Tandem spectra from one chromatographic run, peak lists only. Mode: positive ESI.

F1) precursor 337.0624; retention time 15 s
337.062	100
279.056	68
204.025	67
132.004	51
203.077	33
146.019	30
178.010	27
175.046	21
233.051	18
261.047	16
138.053	15
221.052	13
221.019	13
160.035	9
247.066	7
280.058	7
164.029	6
235.068	6
217.057	6
189.061	5
280.091	5
203.043	5

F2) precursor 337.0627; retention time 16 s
337.062	100
204.025	78
132.004	67
279.058	65
203.079	39
146.019	36
233.052	23
175.045	17
221.052	17
178.009	17
160.035	17
289.064	15
317.055	12
221.087	12
247.065	10
138.054	10
261.047	10
235.067	9
231.056	9
164.033	8
221.018	8
205.027	8

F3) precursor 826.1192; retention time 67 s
622.029	100
188.071	44
205.098	17
623.037	16
644.010	4
624.045	3
146.062	3
249.065	3
540.002	3
209.080	2
203.064	2
189.073	2

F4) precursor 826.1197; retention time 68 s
622.029	100
188.071	27
205.099	15
623.031	15
540.012	2
209.075	2
189.075	2

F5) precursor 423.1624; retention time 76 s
151.073	100
247.130	17
134.046	13
152.074	8
423.165	5
248.135	5
85.029	3

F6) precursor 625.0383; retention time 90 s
622.029	100
623.032	20
540.007	12
477.990	5
558.017	4
393.972	3
475.995	3
455.990	2
541.010	2

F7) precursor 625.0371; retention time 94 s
622.029	100
623.031	20
540.006	12
477.990	4
558.017	4
393.973	3
475.995	3
455.989	3

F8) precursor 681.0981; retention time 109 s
622.028	100
623.038	14
540.004	11
558.008	5

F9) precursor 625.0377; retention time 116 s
622.029	100
623.032	19
540.007	12
477.990	5
558.018	4
475.994	3
455.989	2
393.971	2

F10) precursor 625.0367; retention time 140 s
622.029	100
623.032	20
540.007	11
477.990	4
558.018	4
475.995	2
393.971	2
455.989	2

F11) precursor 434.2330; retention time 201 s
256.999	100
258.998	74
258.001	12
259.998	11
260.995	10
229.003	8
231.004	4
120.082	4
86.095	3
113.023	2

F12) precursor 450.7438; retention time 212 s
187.145	100
256.015	16
383.205	14
188.148	12
86.098	12
345.218	9
142.123	8
143.118	7
366.181	6
159.093	6
286.162	6
328.198	6
215.142	6
189.123	6
112.088	5
346.228	5
226.115	5
199.111	5
216.095	5
84.078	5
113.073	4
198.134	4

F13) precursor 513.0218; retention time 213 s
256.016	100
258.013	59
257.019	11
260.010	8
259.015	7

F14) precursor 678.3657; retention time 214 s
173.129	100
642.358	37
201.124	36
258.144	13
643.356	9
174.131	9
345.175	8
240.136	8
432.220	7
175.122	7
625.333	7
327.167	7
304.162	6
339.206	6
101.071	6
430.263	5
329.180	5
622.031	5
86.095	5
440.251	4
511.290	4
468.246	4

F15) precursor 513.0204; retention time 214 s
256.015	100
258.013	62
257.018	11
260.010	8
259.016	8

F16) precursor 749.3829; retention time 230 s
749.382	100
291.171	27
129.053	15
491.282	10
86.096	9
234.139	7
441.216	7
346.141	6
147.114	6
459.227	6
273.153	5
405.259	5
255.143	5
404.249	5

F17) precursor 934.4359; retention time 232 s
934.431	100
803.339	57
217.083	53
785.324	49
603.228	46
672.246	44
532.187	42
690.256	36
417.163	34
316.115	33
288.122	31
585.215	28
385.137	26
201.089	25
514.180	23
714.289	23
786.326	19
691.260	19
604.229	18
654.241	17
387.156	17
199.073	16

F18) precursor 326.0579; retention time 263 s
326.059	100
308.047	96
256.015	70
258.013	61
310.044	41
309.047	17
257.017	15
311.047	10
171.970	8
284.026	6
282.042	5
259.017	5
141.091	4
166.029	4

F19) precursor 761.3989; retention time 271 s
379.210	100
201.124	90
229.120	44
369.180	35
286.141	32
254.150	30
387.188	26
482.262	25
159.079	18
359.190	18
708.371	17
342.167	16
587.300	16
607.320	15
86.098	15
202.123	15
187.146	14
272.164	14
380.214	14
494.231	14
370.179	12
753.404	12

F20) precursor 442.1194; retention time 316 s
442.123	100
299.067	72
271.080	12
317.073	10

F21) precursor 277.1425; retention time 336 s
201.047	100
219.057	49
173.051	12
202.055	8
149.023	8
220.065	6
183.037	5
174.055	5
173.094	4

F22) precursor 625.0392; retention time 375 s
622.028	100
623.032	19
540.007	12
477.990	5
558.016	4
475.994	3
393.972	3
455.988	2

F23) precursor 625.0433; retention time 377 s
622.029	100
623.032	20
540.007	13
477.990	5
558.018	5
475.995	3
393.972	3
455.988	3
331.955	2

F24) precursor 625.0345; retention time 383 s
622.029	100
623.032	20
540.007	11
477.990	5
558.016	4
393.972	3
475.994	3
455.989	2

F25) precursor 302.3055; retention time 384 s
302.308	100
284.294	17
133.101	10
88.076	9
106.087	8
157.102	5
105.069	5
143.086	5
285.296	4
91.051	4
71.087	4
145.103	4

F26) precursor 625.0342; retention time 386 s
622.029	100
623.032	20
540.007	13
477.989	5
558.017	5
393.971	3
475.993	3
455.988	3
413.978	2

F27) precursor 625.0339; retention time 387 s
622.029	100
623.033	20
540.006	14
477.990	5
558.018	4
475.995	3
393.972	2
455.989	2

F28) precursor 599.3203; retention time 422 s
339.291	100
340.295	18
155.012	17
516.311	14
265.253	4
97.103	4
109.101	4
122.060	4
188.090	3
95.089	3
135.117	3
217.119	3
339.241	3
220.040	3
341.300	3
121.103	3
335.072	3

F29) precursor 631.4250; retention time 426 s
335.190	100
353.202	68
317.180	41
336.196	22
354.205	20
318.184	8
355.203	6
319.186	5
337.195	4
339.184	4
544.342	3

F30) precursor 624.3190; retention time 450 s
622.029	100
540.007	12
477.991	5
558.016	4
393.971	3
475.994	3
455.988	2

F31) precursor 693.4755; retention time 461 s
693.477	100
622.026	4

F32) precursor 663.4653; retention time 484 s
663.467	100
663.355	3

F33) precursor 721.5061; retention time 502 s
721.510	100
719.464	5

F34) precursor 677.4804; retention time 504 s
677.480	100
353.268	18
351.218	7
367.195	6
351.264	5
387.171	3

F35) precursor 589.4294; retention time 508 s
589.431	100
558.011	11
198.863	4
586.058	3
476.003	3

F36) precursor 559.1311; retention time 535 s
559.132	100
301.060	7
357.071	6
223.065	5
224.067	5
358.066	5
225.059	4
287.008	4
283.049	4
285.016	3
359.072	3
268.999	2
300.063	2
281.171	2
299.060	2
557.371	2
226.042	2
301.219	2
355.073	2
184.888	2

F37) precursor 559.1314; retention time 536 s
559.131	100
301.063	9
357.067	8
356.069	7
223.065	7
225.064	6
285.013	6
224.066	6
286.016	5
355.070	5
299.068	3
300.061	3
287.012	3
227.042	3
302.057	3
288.008	3
339.256	3
267.002	2
268.992	2
226.056	2
359.066	2
282.052	2

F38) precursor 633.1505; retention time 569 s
633.150	100
357.071	10
223.064	10
355.068	8
356.067	7
299.062	6
301.061	6
225.061	6
285.012	5
373.102	5
358.070	4
224.064	4
372.103	3
268.996	3
286.008	3
361.027	2
287.007	2
227.043	2
283.054	2
226.042	2
149.043	2
281.046	2

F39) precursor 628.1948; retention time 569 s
355.072	100
223.064	57
299.062	48
285.011	39
356.071	34
225.045	25
359.030	24
357.070	23
371.103	22
300.064	13
281.053	13
267.001	12
286.010	12
372.104	11
224.064	9
287.010	9
429.088	8
341.018	7
297.084	7
360.030	7
167.055	6
373.090	6

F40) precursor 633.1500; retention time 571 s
633.150	100
357.070	20
355.072	10
356.071	9
223.066	9
301.060	8
358.067	8
287.009	6
299.065	5
224.066	5
361.029	5
285.011	4
373.099	4
281.052	4
286.014	4
300.065	4
73.047	3
343.012	3
227.043	3
302.064	3
268.992	3
359.025	3

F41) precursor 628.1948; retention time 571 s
355.071	100
223.064	63
299.063	62
285.011	43
356.072	32
225.045	27
371.103	24
359.026	24
281.051	17
357.069	15
300.062	13
266.999	13
301.061	12
372.103	12
224.066	11
373.099	11
429.092	10
297.084	10
149.046	9
73.047	8
287.007	8
360.030	8

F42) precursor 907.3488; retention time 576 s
907.349	100
886.362	2
887.370	1
284.812	1

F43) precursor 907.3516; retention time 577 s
907.352	100
887.379	1
886.389	1
808.332	1

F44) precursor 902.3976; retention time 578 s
885.382	100
886.375	60
650.212	33
887.365	31
807.323	28
767.282	24
452.752	22

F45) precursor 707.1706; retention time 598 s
707.168	100
357.068	12
223.064	11
356.072	10
355.072	8
361.028	7
300.064	5
359.030	5
299.061	5
301.062	4
373.099	4
431.089	4
360.030	4
225.057	4
358.068	4
285.012	3
149.047	3
372.102	3
224.067	3
429.085	3
287.011	3
430.092	3

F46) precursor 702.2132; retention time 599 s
355.070	100
223.064	42
359.031	38
299.063	35
285.009	27
356.072	24
371.102	21
357.069	16
360.030	14
225.044	13
429.091	13
281.052	13
341.018	11
300.064	10
167.056	9
73.047	9
373.088	9
297.084	9
361.028	8
445.124	8
372.101	8
149.044	8

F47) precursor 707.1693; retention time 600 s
707.168	100
357.068	15
355.073	10
299.065	9
356.071	9
223.066	8
300.063	7
359.029	7
361.028	6
301.058	6
224.066	6
358.068	5
373.100	4
360.030	4
285.012	4
287.009	3
431.089	3
372.106	2
286.011	2
343.018	2
447.117	2
225.064	2

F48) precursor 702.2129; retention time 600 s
355.071	100
299.063	44
359.029	38
223.064	37
356.071	34
285.011	28
429.092	22
371.104	21
357.069	17
281.052	16
225.046	15
341.021	12
297.085	11
267.000	11
360.032	10
149.045	10
167.056	10
361.027	9
373.095	9
300.062	9
430.089	9
286.009	9

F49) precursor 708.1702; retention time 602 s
708.165	100
356.070	12
358.070	8
357.067	8
361.026	6
301.061	5
225.040	4
705.446	4
299.060	4
227.039	3
286.009	3
359.033	3
149.046	3
447.715	3
297.080	3
223.063	3
169.053	3

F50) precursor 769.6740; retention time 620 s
769.673	100
194.996	28
229.002	27
179.002	18
197.012	18
213.009	15
435.283	13
210.992	10
281.105	10
180.981	9
214.988	8
267.093	6
232.994	6
247.012	6
164.989	5
231.006	5
249.013	5
230.000	5
198.008	4
198.990	4
436.279	4
517.395	4

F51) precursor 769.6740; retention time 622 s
769.673	100
179.003	27
229.003	25
194.995	20
197.012	18
213.007	15
210.991	13
267.090	10
247.011	9
214.987	9
449.296	9
435.280	9
198.991	8
281.105	8
214.003	7
164.985	6
179.999	6
198.014	6
282.108	5
437.282	5
196.978	4
284.817	4

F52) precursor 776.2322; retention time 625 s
355.070	100
371.102	31
356.072	31
299.063	30
359.030	30
223.065	26
429.091	22
357.069	17
360.031	16
281.052	14
297.085	13
285.010	13
341.020	13
431.086	9
300.063	9
372.105	9
225.044	8
373.093	8
415.036	8
301.059	7
430.092	7
445.120	7

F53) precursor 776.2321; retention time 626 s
355.071	100
299.063	42
359.029	35
223.064	31
356.072	29
371.102	27
285.010	27
357.070	21
429.089	20
281.052	13
360.032	13
372.104	13
300.064	12
341.018	12
225.045	11
297.083	11
445.121	9
267.001	9
430.092	8
167.056	7
373.091	7
415.036	6

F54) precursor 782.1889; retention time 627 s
782.186	100
357.066	15
356.072	10
361.028	9
355.070	9
358.072	8
301.058	7
299.062	6
225.062	6
359.029	5
431.088	5
285.013	5
224.064	5
360.023	5
149.046	4
223.065	4
372.103	4
432.084	4
371.101	4
373.093	3
375.087	3
287.011	3

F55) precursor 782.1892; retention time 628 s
782.187	100
357.068	15
358.069	13
355.069	11
299.063	11
361.026	11
356.074	10
372.104	6
287.007	6
301.067	6
362.026	6
359.028	5
360.027	5
430.095	5
285.006	5
225.057	4
371.099	4
223.065	4
282.054	4
286.012	4
359.064	3
375.100	3

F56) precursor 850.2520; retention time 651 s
355.071	100
371.100	37
356.072	36
299.064	34
429.090	28
359.030	26
223.064	24
357.069	21
285.011	15
341.021	15
372.101	14
445.120	12
281.053	12
373.090	10
360.033	10
300.063	10
297.085	10
430.088	8
431.090	8
167.054	7
149.046	7
225.044	6

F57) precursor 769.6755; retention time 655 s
769.673	100
229.003	19
213.006	19
179.002	16
197.011	16
194.996	15
214.985	11
198.991	10
247.012	9
355.067	9
210.988	9
435.276	8
267.090	8
214.005	7
198.015	7
283.091	6
231.002	6
282.111	6
230.001	5
182.997	5
195.999	5
499.167	5

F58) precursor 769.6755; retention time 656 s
769.678	100
197.011	23
229.001	23
213.006	22
194.995	18
435.282	17
179.003	16
214.986	12
281.111	11
436.275	10
210.994	9
198.990	8
247.014	8
214.005	7
196.974	6
267.119	5
223.065	5
425.146	4

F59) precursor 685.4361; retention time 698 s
685.437	100
685.301	1
685.553	1

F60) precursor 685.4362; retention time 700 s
685.436	100
685.293	1

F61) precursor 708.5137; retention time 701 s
607.391	100
495.268	85
551.329	68
663.453	62
664.456	40
552.331	34
608.399	29
496.267	28
665.466	10
439.204	9
553.343	9
609.396	8
495.214	5
223.095	4
497.270	4
705.545	4
440.206	3
151.072	3
147.004	3
687.481	3
607.321	3

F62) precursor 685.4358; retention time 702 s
685.436	100

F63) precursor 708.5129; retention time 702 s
663.454	100
551.329	95
607.392	86
495.266	75
552.335	41
664.458	36
608.392	35
496.269	23
439.203	14
665.464	8
609.404	7
497.270	7
553.331	6
687.497	6
663.372	5
440.209	5
666.466	4
705.518	4
253.109	3
383.137	3
607.298	3
335.174	3

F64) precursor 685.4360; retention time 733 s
685.436	100
175.037	6
309.172	4
226.951	4
216.922	3
311.160	3
90.977	3

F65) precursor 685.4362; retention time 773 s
685.436	100
226.951	7
683.632	5
132.990	4
200.952	4
245.079	4
193.084	3
251.092	3

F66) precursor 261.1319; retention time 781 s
261.133	100
190.092	6

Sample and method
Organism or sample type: Homo sapiens
Instrument: maXis
Sample: method: C18 reverse phase, positive ESI, Bruker maXis Impact HD; material: blood plasma; extract: ethanol-water (9:1); clinical group: HIV infection
Study: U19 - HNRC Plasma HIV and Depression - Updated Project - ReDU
